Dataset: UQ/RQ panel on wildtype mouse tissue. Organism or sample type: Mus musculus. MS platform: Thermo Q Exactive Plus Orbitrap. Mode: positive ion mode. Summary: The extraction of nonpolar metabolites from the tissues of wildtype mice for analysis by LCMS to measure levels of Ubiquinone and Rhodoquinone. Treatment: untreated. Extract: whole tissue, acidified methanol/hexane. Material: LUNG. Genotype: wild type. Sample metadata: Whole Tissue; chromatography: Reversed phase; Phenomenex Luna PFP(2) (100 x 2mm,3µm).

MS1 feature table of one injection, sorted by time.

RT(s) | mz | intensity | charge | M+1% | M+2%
377 | 676.440 | 4.2e4 | - | - | -
377 | 952.686 | 4.1e4 | - | - | -
377 | 721.494 | 3.4e4 | - | - | -
377 | 627.396 | 3.4e4 | - | - | -
377 | 634.647 | 3.3e4 | - | - | -
377 | 755.566 | 3.3e4 | - | - | -
377 | 758.444 | 3.2e4 | - | - | -
377 | 977.681 | 3.2e4 | - | - | -
377 | 815.531 | 2.9e4 | - | - | -
377 | 849.583 | 2.8e4 | - | - | -
377 | 691.501 | 2.7e4 | - | - | -
377 | 890.647 | 2.6e4 | - | - | -
377 | 765.509 | 2.6e4 | - | - | -
377 | 609.356 | 2.5e4 | - | - | -
377 | 715.445 | 2.4e4 | - | - | -
378 | 889.662 | 5.6e4 | - | - | -
378 | 880.587 | 4.5e4 | - | - | -
378 | 602.513 | 2.8e4 | - | - | -
378 | 761.583 | 2.6e4 | - | - | -
378 | 855.739 | 3.1e4 | - | - | -
378 | 600.487 | 2.8e4 | - | - | -
379 | 902.685 | 3.5e4 | - | - | -
379 | 848.780 | 3.1e4 | - | - | -
379 | 627.598 | 2.6e4 | - | - | -
379 | 925.234 | 2.5e4 | - | - | -
380 | 705.512 | 2.6e4 | - | - | -
380 | 798.670 | 2.5e4 | - | - | -
380 | 795.534 | 2.5e4 | - | - | -
381 | 901.667 | 3.0e4 | - | - | -
381 | 855.748 | 2.4e4 | 1 | 70 | -
381 | 734.575 | 2.3e4 | - | - | -
381 | 820.739 | 6.0e4 | 1 | 49 | -
381 | 799.559 | 4.4e4 | - | - | -
381 | 743.434 | 4.3e4 | - | - | -
381 | 950.662 | 4.3e4 | - | - | -
381 | 815.644 | 4.1e4 | 1 | 68 | -
381 | 847.613 | 3.6e4 | - | - | -
381 | 855.615 | 3.3e4 | - | - | -
381 | 801.474 | 3.3e4 | - | - | -
381 | 846.616 | 3.1e4 | - | - | -
381 | 688.518 | 2.9e4 | - | - | -
381 | 646.621 | 2.9e4 | - | - | -
381 | 789.523 | 2.7e4 | - | - | -
381 | 667.405 | 2.6e4 | - | - | -
381 | 856.630 | 2.5e4 | - | - | -
381 | 779.585 | 2.5e4 | - | - | -
381 | 978.688 | 2.5e4 | - | - | -
381 | 890.637 | 2.5e4 | - | - | -
381 | 994.669 | 2.5e4 | - | - | -
381 | 662.450 | 2.3e4 | - | - | -
382 | 968.649 | 4.1e4 | - | - | -
382 | 602.604 | 3.4e4 | - | - | -
382 | 839.671 | 3.3e4 | - | - | -
382 | 829.611 | 3.1e4 | - | - | -
382 | 862.634 | 2.9e4 | - | - | -
382 | 749.530 | 2.9e4 | - | - | -
382 | 737.472 | 2.9e4 | - | - | -
382 | 810.544 | 2.5e4 | - | - | -
382 | 965.685 | 2.5e4 | - | - | -
382 | 612.357 | 2.5e4 | - | - | -
382 | 970.726 | 2.4e4 | - | - | -
382 | 790.545 | 2.4e4 | - | - | -
384 | 963.724 | 4.0e4 | - | - | -
384 | 807.557 | 3.1e4 | - | - | -
384 | 800.559 | 2.8e4 | - | - | -
384 | 830.633 | 2.3e4 | - | - | -
385 | 608.575 | 2.3e4 | - | - | -
386 | 861.633 | 5.3e4 | - | - | -
386 | 855.635 | 4.5e4 | - | - | -
386 | 926.663 | 3.7e4 | - | - | -
386 | 616.591 | 3.6e4 | - | - | -
386 | 785.585 | 3.5e4 | - | - | -
386 | 839.658 | 2.9e4 | - | - | -
386 | 977.691 | 2.8e4 | - | - | -
386 | 853.589 | 2.3e4 | - | - | -
387 | 811.586 | 3.1e4 | - | - | -
387 | 682.634 | 2.5e4 | - | - | -
388 | 705.510 | 2.4e4 | - | - | -
388 | 855.644 | 6.0e4 | 1 | 71 | -
388 | 709.506 | 6.0e4 | - | - | -
388 | 635.412 | 5.5e4 | - | - | -
388 | 928.713 | 5.2e4 | - | - | -
388 | 837.573 | 5.0e4 | - | - | -
388 | 955.771 | 4.9e4 | 1 | 79 | -
388 | 813.617 | 4.8e4 | - | - | -
388 | 859.677 | 4.4e4 | - | - | -
388 | 995.678 | 4.3e4 | - | - | -
388 | 968.648 | 4.2e4 | - | - | -
388 | 785.575 | 4.1e4 | - | - | -
388 | 748.532 | 4.1e4 | - | - | -
388 | 677.464 | 4.1e4 | - | - | -
388 | 671.460 | 3.9e4 | - | - | -
388 | 969.713 | 3.8e4 | - | - | -
388 | 796.540 | 3.7e4 | - | - | -
388 | 707.473 | 3.5e4 | - | - | -
388 | 623.376 | 3.4e4 | - | - | -
388 | 902.696 | 3.4e4 | - | - | -
388 | 644.374 | 3.3e4 | - | - | -
388 | 890.646 | 3.3e4 | - | - | -
388 | 846.772 | 3.3e4 | - | - | -
